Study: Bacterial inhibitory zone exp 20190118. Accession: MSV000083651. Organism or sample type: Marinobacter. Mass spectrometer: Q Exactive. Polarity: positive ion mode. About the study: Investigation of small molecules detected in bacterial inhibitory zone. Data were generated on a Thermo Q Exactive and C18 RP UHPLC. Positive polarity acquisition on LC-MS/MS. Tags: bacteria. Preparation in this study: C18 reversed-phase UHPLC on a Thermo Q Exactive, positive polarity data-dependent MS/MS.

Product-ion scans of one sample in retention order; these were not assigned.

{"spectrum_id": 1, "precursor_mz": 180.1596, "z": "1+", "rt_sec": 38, "peak_mz": [98.060, 107.049, 135.044, 151.039, 162.091, 162.128], "y": [3, 48, 100, 2, 8, 26]}

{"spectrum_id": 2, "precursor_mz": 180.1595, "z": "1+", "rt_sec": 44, "peak_mz": [98.060, 107.049, 113.035, 129.995, 134.060, 135.044, 162.055, 162.067, 162.091, 162.128], "y": [5, 49, 5, 5, 7, 100, 6, 6, 9, 46]}

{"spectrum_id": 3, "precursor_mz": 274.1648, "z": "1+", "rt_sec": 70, "peak_mz": [111.044, 175.075, 193.086, 203.070, 211.098, 221.081, 232.928, 239.092, 250.939, 257.102], "y": [13, 11, 20, 8, 15, 28, 16, 100, 11, 39]}

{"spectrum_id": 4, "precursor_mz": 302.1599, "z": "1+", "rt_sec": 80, "peak_mz": [100.112, 165.971, 181.065, 183.982, 194.974, 206.888, 212.985, 224.899, 272.014, 284.013], "y": [15, 27, 44, 19, 60, 14, 41, 20, 12, 100]}

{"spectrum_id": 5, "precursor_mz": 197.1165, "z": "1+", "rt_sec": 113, "peak_mz": [91.054, 93.070, 95.086, 111.081, 119.085, 137.096, 139.075, 153.091, 155.107, 197.115], "y": [32, 35, 45, 100, 48, 80, 33, 43, 32, 51]}

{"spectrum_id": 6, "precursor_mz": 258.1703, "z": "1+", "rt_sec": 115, "peak_mz": [111.044, 113.060, 125.060, 163.076, 177.091, 181.086, 195.102, 205.086, 223.097, 241.107], "y": [16, 7, 4, 5, 11, 99, 11, 6, 68, 100]}

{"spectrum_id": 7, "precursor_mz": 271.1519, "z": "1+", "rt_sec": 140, "peak_mz": [79.054, 97.065, 107.049, 139.074, 153.091, 165.048, 197.079, 197.115, 271.152], "y": [2, 2, 69, 3, 2, 100, 5, 5, 88]}

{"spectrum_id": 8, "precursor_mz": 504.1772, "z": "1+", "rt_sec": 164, "peak_mz": [125.069, 139.084, 140.069, 182.068, 196.094, 243.087, 244.091, 254.124, 316.107, 317.114], "y": [19, 8, 3, 3, 12, 10, 4, 5, 100, 70]}

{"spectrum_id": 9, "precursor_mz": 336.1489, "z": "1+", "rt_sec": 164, "peak_mz": [107.049, 124.076, 137.060, 230.118, 237.091, 253.086, 265.086, 283.097, 301.108, 336.147], "y": [100, 31, 11, 18, 11, 19, 10, 42, 58, 12]}

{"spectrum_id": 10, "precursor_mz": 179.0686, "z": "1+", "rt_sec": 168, "peak_mz": [105.034, 105.070, 115.054, 117.070, 128.951, 133.065, 137.096, 146.961, 161.060, 164.040], "y": [27, 3, 8, 4, 4, 37, 4, 3, 100, 4]}

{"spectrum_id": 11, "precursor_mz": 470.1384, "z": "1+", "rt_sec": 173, "peak_mz": [178.979, 249.021, 250.029, 262.028, 263.037, 264.044, 281.047, 282.055, 364.097, 396.087], "y": [11, 27, 10, 18, 16, 23, 25, 29, 100, 23]}

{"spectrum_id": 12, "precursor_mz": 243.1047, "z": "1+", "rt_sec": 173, "peak_mz": [91.054, 119.049, 137.060, 169.101, 172.087, 179.086, 197.096, 207.081, 216.077, 225.091], "y": [5, 27, 7, 4, 9, 8, 12, 6, 9, 100]}

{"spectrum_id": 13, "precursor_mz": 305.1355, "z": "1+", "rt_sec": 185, "peak_mz": [105.034, 151.033, 157.065, 205.043, 223.054, 223.112, 241.122, 269.118, 287.129, 305.133], "y": [11, 14, 6, 4, 29, 2, 2, 4, 4, 100]}

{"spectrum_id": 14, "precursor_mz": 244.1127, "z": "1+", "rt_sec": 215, "peak_mz": [114.092, 128.107, 135.117, 198.185, 226.180, 244.112], "y": [3, 2, 2, 15, 78, 100]}

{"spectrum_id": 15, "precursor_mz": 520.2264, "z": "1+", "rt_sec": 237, "peak_mz": [107.049, 137.060, 225.091, 237.091, 255.102, 331.133, 343.133, 361.143, 437.175, 449.175], "y": [29, 46, 40, 54, 38, 39, 43, 19, 23, 100]}

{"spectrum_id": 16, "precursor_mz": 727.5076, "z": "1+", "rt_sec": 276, "peak_mz": [241.141, 267.157, 307.187, 398.239, 428.262, 494.309, 568.378, 606.435, 615.382, 727.509], "y": [9, 13, 39, 10, 15, 36, 12, 19, 53, 100]}

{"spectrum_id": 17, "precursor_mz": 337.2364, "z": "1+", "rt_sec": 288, "peak_mz": [79.054, 81.070, 85.065, 105.034, 107.086, 123.080, 147.080, 149.096, 161.060, 337.235], "y": [7, 7, 7, 11, 8, 8, 9, 13, 7, 100]}

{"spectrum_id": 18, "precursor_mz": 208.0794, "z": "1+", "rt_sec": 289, "peak_mz": [84.960, 102.970, 120.981, 125.986, 143.997, 149.060, 162.008, 208.079], "y": [100, 18, 6, 19, 37, 4, 4, 85]}

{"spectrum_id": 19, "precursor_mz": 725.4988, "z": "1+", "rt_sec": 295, "peak_mz": [123.042, 379.244, 426.248, 492.292, 538.373, 566.367, 613.368, 631.494, 678.495, 725.493], "y": [7, 12, 9, 6, 4, 9, 9, 6, 25, 100]}

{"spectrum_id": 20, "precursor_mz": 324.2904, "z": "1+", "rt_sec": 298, "peak_mz": [81.070, 93.070, 95.086, 107.086, 109.101, 121.101, 135.117, 279.230, 306.280, 324.295], "y": [14, 10, 13, 8, 10, 10, 8, 8, 9, 100]}

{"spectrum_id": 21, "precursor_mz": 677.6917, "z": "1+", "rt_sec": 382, "peak_mz": [284.295, 312.326, 366.374], "y": [46, 14, 100]}

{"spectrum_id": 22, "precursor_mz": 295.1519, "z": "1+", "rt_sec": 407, "peak_mz": [84.081, 90.977, 123.042, 123.081, 158.964, 179.068, 195.099, 226.952, 237.110, 295.152], "y": [11, 99, 32, 10, 43, 42, 44, 8, 100, 91]}

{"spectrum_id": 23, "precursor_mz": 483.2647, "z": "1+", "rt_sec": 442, "peak_mz": [123.042, 137.057, 179.068, 181.084, 193.083, 195.099, 237.110, 251.125, 295.152, 483.259], "y": [100, 30, 24, 29, 30, 32, 71, 21, 51, 73]}

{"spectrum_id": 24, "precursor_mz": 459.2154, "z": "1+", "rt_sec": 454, "peak_mz": [123.042, 137.058, 179.069, 181.084, 197.079, 211.095, 237.110, 251.126, 311.146, 459.217], "y": [100, 41, 15, 20, 44, 20, 33, 18, 15, 48]}

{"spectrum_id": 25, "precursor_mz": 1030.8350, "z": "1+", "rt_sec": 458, "peak_mz": [327.076, 367.173, 368.179, 368.389, 383.142, 439.204, 495.266, 551.330, 607.392, 663.455], "y": [11, 4, 3, 8, 26, 50, 100, 51, 46, 32]}

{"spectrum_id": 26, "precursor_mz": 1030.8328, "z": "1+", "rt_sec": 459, "peak_mz": [137.058, 327.079, 367.174, 368.387, 383.141, 439.204, 495.267, 551.331, 607.391, 663.455], "y": [6, 8, 12, 16, 27, 58, 100, 49, 58, 39]}

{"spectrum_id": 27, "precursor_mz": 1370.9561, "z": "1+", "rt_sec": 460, "peak_mz": [327.078, 383.141, 439.204, 495.266, 496.270, 551.329, 607.392, 663.455, 664.457, 708.511], "y": [5, 18, 46, 100, 5, 56, 53, 75, 6, 7]}

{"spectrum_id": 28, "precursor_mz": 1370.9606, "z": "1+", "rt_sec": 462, "peak_mz": [439.204, 440.207, 495.266, 496.270, 551.329, 552.332, 607.391, 608.396, 663.454, 664.458], "y": [44, 21, 100, 52, 51, 33, 47, 35, 67, 60]}

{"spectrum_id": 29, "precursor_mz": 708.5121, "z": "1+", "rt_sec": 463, "peak_mz": [327.079, 383.141, 439.204, 495.266, 551.329, 607.392, 663.454], "y": [8, 25, 51, 100, 56, 60, 46]}

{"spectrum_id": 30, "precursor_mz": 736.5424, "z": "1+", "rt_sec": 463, "peak_mz": [90.977, 155.149, 158.964, 200.953, 226.952, 328.899, 362.927, 430.913, 553.432, 644.762], "y": [68, 7, 50, 29, 100, 7, 10, 12, 9, 8]}

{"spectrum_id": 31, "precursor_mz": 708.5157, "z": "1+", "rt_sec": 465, "peak_mz": [90.977, 97.910, 158.965, 327.079, 383.142, 439.203, 495.267, 551.329, 607.393, 663.457], "y": [6, 6, 10, 12, 26, 65, 100, 41, 62, 34]}

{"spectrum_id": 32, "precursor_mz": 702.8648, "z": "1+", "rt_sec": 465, "peak_mz": [90.977, 158.964, 226.952, 294.939, 362.927, 430.914], "y": [34, 46, 100, 6, 21, 6]}

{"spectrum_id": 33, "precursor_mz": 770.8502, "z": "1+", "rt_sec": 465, "peak_mz": [90.977, 158.964, 226.952, 294.938, 362.927, 430.914], "y": [29, 45, 100, 4, 26, 12]}

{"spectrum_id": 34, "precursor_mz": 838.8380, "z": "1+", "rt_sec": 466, "peak_mz": [90.977, 158.964, 226.952, 294.939, 362.927, 430.858, 430.914], "y": [25, 41, 100, 5, 27, 2, 20]}

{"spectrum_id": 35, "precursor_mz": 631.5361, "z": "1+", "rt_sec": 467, "peak_mz": [209.151, 235.167, 275.198, 321.277, 364.283, 390.297, 476.406, 502.424, 519.414, 631.539], "y": [2, 2, 1, 1, 10, 4, 9, 3, 11, 100]}

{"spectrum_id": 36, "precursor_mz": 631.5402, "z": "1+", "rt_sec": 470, "peak_mz": [75.929, 209.151, 241.965, 244.983, 364.283, 390.297, 476.409, 519.414, 631.539], "y": [2, 3, 2, 3, 12, 4, 5, 16, 100]}

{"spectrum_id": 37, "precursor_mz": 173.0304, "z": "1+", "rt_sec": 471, "peak_mz": [90.903, 97.008, 99.003, 122.019, 131.930, 132.004, 149.941, 150.014, 173.030], "y": [3, 2, 12, 60, 3, 17, 10, 100, 3]}
